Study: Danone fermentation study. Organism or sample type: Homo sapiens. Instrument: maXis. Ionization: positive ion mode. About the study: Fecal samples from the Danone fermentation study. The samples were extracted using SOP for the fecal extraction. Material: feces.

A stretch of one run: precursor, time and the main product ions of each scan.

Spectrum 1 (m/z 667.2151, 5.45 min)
**strong (50-100%)** 337.1042
**medium (10-50%)** 337.2354,338.1075
**weak (0-10%)** 233.0768,243.0905,261.1022,339.2491,351.1748,353.0974,371.2110,373.2289,663.3397,664.3305

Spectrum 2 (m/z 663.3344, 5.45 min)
**strong (50-100%)** 337.1036
**medium (10-50%)** 337.2371,338.1050,663.3347
**weak (0-10%)** 229.0758,233.0779,247.0911,249.1065,261.1034,333.2052,335.1878,338.2370,347.2168,349.1997,351.1685,352.2143,353.1008,355.2115,371.1992,475.2401

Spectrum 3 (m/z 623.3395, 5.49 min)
**strong (50-100%)** 623.3387
**medium (10-50%)** 337.1084,365.1377,435.2339,621.4005
**weak (0-10%)** 171.1014,187.1102,209.1146,309.1711,310.2104,353.1770,373.2359,415.2330,419.1526,437.2108,439.2558,471.2126,509.3746,620.3994,621.2962,621.3533,621.5964

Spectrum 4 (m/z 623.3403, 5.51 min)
**strong (50-100%)** 623.3392
**medium (10-50%)** 137.0959,279.1347,337.1074,365.1407,383.1648,395.3280,415.9774,437.2340,467.2024,620.3913,621.3961
**weak (0-10%)** 209.1196,225.1087,265.0827,300.2327,329.1498,353.2720,377.1420,540.0059,605.0223,620.3171

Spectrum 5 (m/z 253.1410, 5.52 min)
**strong (50-100%)** 253.1411
**medium (10-50%)** 171.1035
**weak (0-10%)** 95.0848,115.0088,142.1281,165.0687,175.1087,177.0684,184.9405,207.0287,216.0601,223.0681,229.0660,235.1754,236.2056,237.0678,237.1405,249.0708

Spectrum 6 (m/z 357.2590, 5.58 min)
**strong (50-100%)** 357.2597
**medium (10-50%)** 163.0773,355.2776
**weak (0-10%)** 85.0596,105.0281,109.0634,109.0993,110.9749,123.0409,123.1117,125.0630,227.1660,230.1042,249.0605,288.1088,314.8580,327.1441,330.1761,333.1377,339.2522,340.2917,347.2055

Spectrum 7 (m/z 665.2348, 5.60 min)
**strong (50-100%)** 337.1043,351.1196
**medium (10-50%)** 338.1068,352.1247
**weak (0-10%)** 149.0592,209.0524,227.1682,245.1907,334.2018,351.0241,351.0674,351.2219,411.2317,421.1811,444.7026,611.2576,661.4075,662.2784,663.2994,663.3492,663.3875,663.4260

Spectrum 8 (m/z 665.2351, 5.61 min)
**strong (50-100%)** 337.1040,351.1200
**medium (10-50%)** 338.1071,352.1247
**weak (0-10%)** 335.2146,337.2339,663.4189

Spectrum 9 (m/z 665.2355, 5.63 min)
**strong (50-100%)** 337.1053,351.1199
**medium (10-50%)** 338.1063,352.1199
**weak (0-10%)** 107.0832,127.1509,131.0871,193.0897,213.1090,333.1995,335.2103,337.2254,338.0728,349.1955,353.1145,353.2226,365.1356,441.2421,641.3746,661.4134,663.3868,663.4716

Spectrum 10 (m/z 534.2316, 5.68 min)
**strong (50-100%)** 149.0591
**medium (10-50%)** 193.0860,307.1178
**weak (0-10%)** 113.0584,123.0411,141.0922,150.0625,265.9715,307.0543,308.1205,329.1827,337.1052,351.1492,369.1354,433.2885,478.2089,514.3286,531.2946,531.3320,531.3669,531.7945,532.3908

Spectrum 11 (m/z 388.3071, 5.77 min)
**strong (50-100%)** 388.3058
**medium (10-50%)** 83.0846,195.1039,219.1046,292.1996,323.3159,353.1721,353.2920,369.2197,386.2918
**weak (0-10%)** 95.0842,137.0944,155.1023,172.9537,185.0105,214.1150,227.0609,253.9594,261.1111,263.2047,334.6949,353.2433

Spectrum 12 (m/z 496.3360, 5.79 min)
**strong (50-100%)** 184.0712,496.3392
**medium (10-50%)** 104.1067,494.5606
**weak (0-10%)** 125.0037,135.1128,163.0769,185.0788,190.0958,197.1014,209.1639,239.1623,269.1902,330.2878,336.2302,384.7440,413.0638,439.3234,476.3290,478.3227,479.3362,480.3368

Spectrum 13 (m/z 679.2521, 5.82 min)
**strong (50-100%)** 337.1052,365.1363
**medium (10-50%)** 338.1087,366.1400
**weak (0-10%)** 367.1411

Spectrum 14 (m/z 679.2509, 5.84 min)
**strong (50-100%)** 337.1039,365.1349
**medium (10-50%)** 338.1086,366.1385
**weak (0-10%)** 335.2198,339.1120,367.1426

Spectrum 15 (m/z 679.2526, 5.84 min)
**strong (50-100%)** 337.1044,365.1352
**medium (10-50%)** 338.1084,366.1399
**weak (0-10%)** 335.2212,339.1088,365.0846

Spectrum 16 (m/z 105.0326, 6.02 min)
**strong (50-100%)** 105.0329
**medium (10-50%)** 77.0373,95.0478
**weak (0-10%)** 81.0329,96.0511

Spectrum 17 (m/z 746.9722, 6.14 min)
**strong (50-100%)** 746.9732
**medium (10-50%)** 89.0579,133.0864,247.2046,744.4936,744.9962
**weak (0-10%)** 87.0428,175.0936,177.1100,221.1363,243.1516,291.2314,292.2306,407.2061,451.2299,495.2555,735.9832,736.4862,738.4604,738.9557,739.4630,745.4130

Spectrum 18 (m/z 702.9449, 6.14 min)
**strong (50-100%)** 133.0862,702.9468
**medium (10-50%)** 89.0586,177.1126,221.1393,247.2065,291.2331,359.3003,365.1351,691.9564,694.4254,694.9355,700.4701,700.9692
**weak (0-10%)** 121.0631,124.0826,144.0773,243.1488,407.2099,451.2326,692.4678,695.4371

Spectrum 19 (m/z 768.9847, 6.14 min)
**strong (50-100%)** 766.5094,767.0134,768.9840
**medium (10-50%)** 89.0584,133.0850,177.1144,765.4968
**weak (0-10%)** 87.0429,121.0643,135.0779,188.1046,243.1220,247.2006,265.1639,291.2354,495.2568,757.9959,760.9719,765.4279,766.4130,766.9515,767.4178

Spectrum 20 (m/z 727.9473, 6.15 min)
**strong (50-100%)** 724.9604,725.4606,727.9381
**medium (10-50%)** 89.0590,133.0848,177.1129,221.1424,725.9663
**weak (0-10%)** 121.0631,243.1516,247.2051,265.1661,287.1736,291.2299,292.2333,407.2076,451.2217,495.2598,716.4505,716.9510,717.4454,724.4283

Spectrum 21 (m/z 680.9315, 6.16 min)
**strong (50-100%)** 365.1366,680.9340
**medium (10-50%)** 85.1000,89.0588,133.0857,165.0908,177.1132,199.1273,221.1399,247.2078,291.2334,337.1028,366.1398,669.9437,672.4154,672.9199,678.4490,678.9563
**weak (0-10%)** 102.0665,121.0628,381.1310,670.4382

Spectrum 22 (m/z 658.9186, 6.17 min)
**strong (50-100%)** 658.9220
**medium (10-50%)** 87.0426,89.0589,133.0851,155.1016,177.1135,221.1396,247.2061,291.2307,365.1376,647.9266,650.4105,650.9109,656.4444,656.9404
**weak (0-10%)** 85.1001,131.0688,165.0905,407.2027,451.2318,648.4300,651.4105

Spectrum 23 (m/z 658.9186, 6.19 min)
**strong (50-100%)** 658.9191
**medium (10-50%)** 89.0587,133.0857,221.1402,247.2049,291.2305,365.1369,647.9331,650.4090,656.4409,656.9415
**weak (0-10%)** 85.0998,121.0665,177.1091,243.1515,261.1111,265.1591,451.2259,495.2639,648.4308,650.9139,656.3856

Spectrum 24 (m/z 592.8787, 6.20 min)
**strong (50-100%)** 592.8802
**medium (10-50%)** 85.0989,89.0585,121.0643,127.1464,133.0849,177.1144,247.2076,291.2334,521.2965,581.8900,582.3892,584.3671,584.8704,585.3729,589.3922,590.4008,590.9016
**weak (0-10%)** 147.0801,155.1002,221.1378,243.1501

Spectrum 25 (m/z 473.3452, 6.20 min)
**strong (50-100%)** 473.3449
**medium (10-50%)** 471.1429
**weak (0-10%)** 89.0567,133.0839,149.0596,155.0100,155.1006,155.1201,173.0250,175.0266,177.0954,207.0793,211.1575,213.1664,221.1446,229.0452,396.2635,411.2201,452.3775,470.3560,471.2870,471.3394

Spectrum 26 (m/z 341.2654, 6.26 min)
**strong (50-100%)** 341.2661
**medium (10-50%)** 163.0764
**weak (0-10%)** 77.0333,96.0938,105.0328,123.1123,135.1148,151.1497,163.0514,173.1090,195.7977,210.1344,245.2282,257.0758,264.2745,265.2518,300.1330,305.2509,308.0552,339.1086,339.1791,339.2211

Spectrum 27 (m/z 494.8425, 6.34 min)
**strong (50-100%)** 89.0580,133.0847,155.0085,166.0917,241.2185,486.8313
**medium (10-50%)** 85.0988,117.0924,125.1334,173.0197,177.1126,188.1055,229.0414,395.2254,395.7278,429.3403,475.3423,479.3438,486.3332,487.3248,493.3030,494.8395

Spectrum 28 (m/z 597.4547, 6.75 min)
**strong (50-100%)** 89.0585,133.0850,597.4615
**medium (10-50%)** 85.0997,177.1111,183.2101,221.1376,271.2651,311.2540,315.2871,415.2531,595.2499
**weak (0-10%)** 90.0617,113.1296,117.0902,134.0903,178.1172,227.2372,283.1703,316.2915,327.1998,416.2528

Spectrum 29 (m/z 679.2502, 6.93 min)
**strong (50-100%)** 365.1362,677.4814
**medium (10-50%)** 337.1053,338.1091,366.1389
**weak (0-10%)** 339.1115,367.1384,483.3747

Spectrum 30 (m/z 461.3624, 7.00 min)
**strong (50-100%)** 153.0898,415.3544,461.3684
**medium (10-50%)** 105.0289,109.1030,139.0748,154.0922,165.0891,191.1793,225.0422,257.2360,263.2130,397.3389,416.3574,417.3430,427.3557,441.3747,443.3613,444.3467,447.3520,458.3540,459.3159

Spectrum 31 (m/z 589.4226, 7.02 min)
**strong (50-100%)** 589.4286
**medium (10-50%)** 409.3441
**weak (0-10%)** 83.0887,125.1297,126.1032,133.0825,171.1065,178.1313,209.0795,215.1524,286.2889,317.2994,410.3463,411.3651,417.2777,427.3742,428.3644,489.3832,494.3365,569.4545,587.3629,587.4100

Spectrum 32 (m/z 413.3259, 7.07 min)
**strong (50-100%)** 413.3233
**medium (10-50%)** 411.3605
**weak (0-10%)** 97.0975,121.0993,149.0598,161.0987,175.1078,191.1040,203.1093,203.1478,225.1907,255.2182,275.2741,287.2007,287.2784,351.2630,363.4009,388.3108,395.2625,409.3775,411.2378,411.3060

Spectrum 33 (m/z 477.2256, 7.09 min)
**strong (50-100%)** 477.2239
**medium (10-50%)** 89.0602,247.1707,251.0462,363.1751,475.3066
**weak (0-10%)** 127.1497,133.0811,161.0938,161.1299,163.1562,183.1060,228.1729,238.1847,275.2702,276.2824,290.2256,343.1283,364.1723,419.2341,434.3627,474.3450

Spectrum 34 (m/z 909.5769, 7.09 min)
**strong (50-100%)** 909.5818
**medium (10-50%)** 87.0414,863.5859,906.6126,907.5912
**weak (0-10%)** 135.1221,187.0718,203.1343,235.9694,365.1500,400.3717,441.4470,491.9966,505.3199,567.3745,581.3813,661.3793,680.3325,727.4466,864.5279,865.5831,905.5633

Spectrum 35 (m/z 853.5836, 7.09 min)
**strong (50-100%)** 853.5885
**medium (10-50%)** 851.5319
**weak (0-10%)** 133.0868,142.0332,273.0731,357.2274,365.1334,393.2592,409.2618,463.3385,529.5871,537.2762,568.3651,599.4400,653.4475,799.5986,849.4897,849.5585,849.6310,850.0386,850.4072,850.5516

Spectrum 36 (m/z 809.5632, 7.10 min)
**strong (50-100%)** 809.5601
**weak (0-10%)** 83.0522,143.0848,145.1068,211.0861,215.1470,326.3042,337.1072,338.1052,365.1389,377.2263,481.3515,492.3571,493.3315,495.1942,495.2514,747.9730,805.6035,806.5305,806.5741,807.4854,807.5545

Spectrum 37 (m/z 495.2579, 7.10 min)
**strong (50-100%)** 155.0102,495.2599
**medium (10-50%)** 98.9845,120.0881,127.0779,133.0819,183.0980,195.1209,197.1329,211.0927,212.0974,217.0766,229.0465,235.0989,283.1801,300.2557,428.3416,439.1976,451.3257,481.8888,492.3371,493.3524

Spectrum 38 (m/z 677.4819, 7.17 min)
**strong (50-100%)** 365.1356,677.4814
**medium (10-50%)** 337.1049,366.1379
**weak (0-10%)** 89.0585,173.1260,223.1492,226.1231,324.8622,338.1089,339.1130,365.0360,367.1389,617.4045,674.4664,674.5202,674.5577,675.4035,675.4553,675.5450

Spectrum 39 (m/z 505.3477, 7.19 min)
**strong (50-100%)** 505.3483
**medium (10-50%)** 502.3794
**weak (0-10%)** 95.0870,137.1234,158.1002,167.1082,169.1187,183.1369,193.1579,215.0938,231.1563,274.1271,317.1832,351.1849,373.7226,395.3381,439.3088,440.6908,471.3530,481.8543,503.2818,503.3332

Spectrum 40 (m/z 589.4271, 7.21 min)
**strong (50-100%)** 411.3610,589.4277
**medium (10-50%)** 412.3660
**weak (0-10%)** 87.0422,157.1010,167.1121,393.3470,429.3652,586.4723,587.4011

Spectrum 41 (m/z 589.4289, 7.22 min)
**strong (50-100%)** 589.4283
**medium (10-50%)** 411.3641,412.3642
**weak (0-10%)** 147.1199,157.8227,178.1330,232.1297,271.2052,279.2298,291.1285,295.1292,295.2265,337.1996,393.3458,413.3679,429.3773,571.4189,586.2504,586.4914,587.3264,587.4004,587.4824

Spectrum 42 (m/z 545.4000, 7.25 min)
**strong (50-100%)** 545.4014
**weak (0-10%)** 89.0614,133.0825,140.1113,144.1536,169.1035,177.1250,179.0918,250.1796,265.1891,268.3285,271.2252,337.1056,360.2151,506.2892,507.3159,525.3625,525.4342,529.4379,542.4697,543.3623,543.3994

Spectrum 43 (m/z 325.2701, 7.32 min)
**strong (50-100%)** 325.2718
**weak (0-10%)** 85.0962,127.0721,133.9702,153.1289,173.1368,192.1805,213.1670,223.2425,227.0679,256.2318,261.2504,279.1141,285.1607,289.2968,307.1866,308.2873,310.2986,318.7409,323.2596

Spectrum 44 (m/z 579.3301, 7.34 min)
**strong (50-100%)** 180.9895,235.0006,262.9946,579.3329
**medium (10-50%)** 152.9952,162.9776,188.9937,216.9895,219.0049,237.0506,244.9845,319.0574,349.1871,375.1228,449.1949,505.2551,523.2646
**weak (0-10%)** 134.9843,191.0107,207.0028,393.1363,506.2561

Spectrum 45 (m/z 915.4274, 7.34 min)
**strong (50-100%)** 601.3127
**medium (10-50%)** 602.3138
**weak (0-10%)** 179.0673,180.0739,235.0971,259.0334,315.0964,471.1770,499.2502,527.2369,545.2537,601.2223,603.3143,677.9800,789.9832

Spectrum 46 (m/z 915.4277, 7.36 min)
**strong (50-100%)** 601.3109
**medium (10-50%)** 315.0955,602.3173
**weak (0-10%)** 177.0278,259.0354,316.0962,321.9312,471.1780,499.2478,501.2593,527.2374,545.2452,601.2102,603.3187,604.3272,677.9833,913.6245

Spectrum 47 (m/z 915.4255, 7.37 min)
**strong (50-100%)** 601.3121
**medium (10-50%)** 602.3149
**weak (0-10%)** 179.0673,259.0324,315.0970,471.1769,499.2421,545.2553,565.9684,601.2106,603.3209,677.9792,789.9947,911.6169,913.6208

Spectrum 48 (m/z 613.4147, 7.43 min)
**strong (50-100%)** 613.4227
**medium (10-50%)** 175.1386,337.1099,611.4205
**weak (0-10%)** 85.0692,93.0706,101.0699,117.0918,119.0858,149.0581,159.1433,253.8534,279.2279,283.2687,295.1900,426.3300,447.3165,469.3718,502.7743,563.3624,593.4611,610.4192

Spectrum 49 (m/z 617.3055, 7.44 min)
**strong (50-100%)** 617.3071
**medium (10-50%)** 315.0939,317.1716,614.4264,615.4223
**weak (0-10%)** 121.0996,139.1146,143.0785,173.1377,180.0673,248.0199,251.1720,253.2038,269.1349,317.1128,325.2728,331.0752,337.2561,455.3753,492.2908,613.4099,615.3475

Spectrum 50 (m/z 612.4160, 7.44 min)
**strong (50-100%)** 612.4130
**medium (10-50%)** 186.1224,609.4049
**weak (0-10%)** 117.0916,133.1016,175.1269,199.0987,209.1508,215.1410,281.1262,297.2419,315.0979,317.1758,338.1089,430.3795,509.3922,593.4785,596.3216,609.3536,609.4664,610.3778,610.4187

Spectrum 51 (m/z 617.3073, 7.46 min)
**strong (50-100%)** 617.3053
**medium (10-50%)** 269.1320,317.1740,613.9213,614.4280,615.4223
**weak (0-10%)** 125.0626,150.1406,177.0284,190.0743,202.1537,252.1343,303.2417,309.0607,315.0923,318.1871,319.1917,340.1723,450.2504,516.3703,613.4227,614.9090

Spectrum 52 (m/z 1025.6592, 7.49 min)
**strong (50-100%)** 1025.6624
**weak (0-10%)** 88.0337,123.1167,145.0843,204.0789,221.1713,229.1755,281.1404,483.2715,537.3438,538.3737,551.3182,567.3610,585.4203,611.4082,921.6210,979.6544,980.6693,1021.6349,1021.7102,1022.7101,1023.6964

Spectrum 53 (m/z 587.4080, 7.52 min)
**strong (50-100%)** 587.4135
**medium (10-50%)** 585.4313
**weak (0-10%)** 150.8632,157.1272,167.1131,175.1338,176.1117,191.1048,200.8492,205.1691,221.0947,242.2855,262.1895,301.1890,411.3646,412.3688,420.3034,427.2589,553.4695,584.3350,584.3846,585.3400

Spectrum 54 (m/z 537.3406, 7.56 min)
**strong (50-100%)** 537.3395
**medium (10-50%)** 223.0617,270.2766,285.0073,355.0710,371.0997,373.0989,534.4071,535.3640,535.3989
**weak (0-10%)** 145.0976,225.0457,226.0429,282.2805,283.2574,327.2585,335.2211,356.0706,393.2243,497.3576,534.3567,535.2672

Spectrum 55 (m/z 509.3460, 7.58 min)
**strong (50-100%)** 509.3441
**medium (10-50%)** 507.3075,507.3600
**weak (0-10%)** 97.0984,133.0877,137.0943,196.1220,207.1387,213.1698,239.2304,267.1047,311.1719,321.2351,449.3485,453.3056,465.3524,475.3321,494.4167,506.2623,506.3557,507.2542,507.4139

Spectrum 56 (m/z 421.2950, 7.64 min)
**strong (50-100%)** 421.2950
**weak (0-10%)** 117.0918,125.0565,134.1034,135.1195,151.0868,159.1187,163.0792,177.0879,180.9963,195.1189,203.0892,233.1618,261.2179,283.2790,285.2110,321.1473,343.3106,372.3481,404.3093,405.3533,419.3064

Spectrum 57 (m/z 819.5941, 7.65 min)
**strong (50-100%)** 421.2918
**medium (10-50%)** 422.2980,423.3071
**weak (0-10%)** 419.2744,421.2133,424.3165,817.4893,817.5559

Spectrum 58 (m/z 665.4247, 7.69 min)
**strong (50-100%)** 665.4185
**medium (10-50%)** 164.1247,189.1086,209.1191,267.1339,311.2946,337.0985,354.1678,662.3679,663.4615
**weak (0-10%)** 81.0305,215.1426,218.1947,233.1805,283.2753,338.1049,348.1159,358.1879,365.1381,492.8793,627.4246,663.3405

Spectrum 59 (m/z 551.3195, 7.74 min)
**strong (50-100%)** 551.3201
**medium (10-50%)** 549.3764
**weak (0-10%)** 186.1269,211.0962,217.0858,233.1132,233.2156,243.1624,253.0405,279.2018,299.3464,346.1487,449.2468,449.3126,451.2733,477.2432,493.2019,495.2711,532.4484,548.1095,548.3513,549.3088

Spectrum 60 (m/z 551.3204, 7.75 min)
**strong (50-100%)** 549.3758,551.3180
**medium (10-50%)** 451.2764,548.3616,549.2851
**weak (0-10%)** 99.0762,121.0999,124.1063,215.0869,217.1020,223.0957,225.1880,228.0292,291.2794,298.3462,337.1045,347.2499,362.7969,479.2685,495.2593,531.3322,535.4813
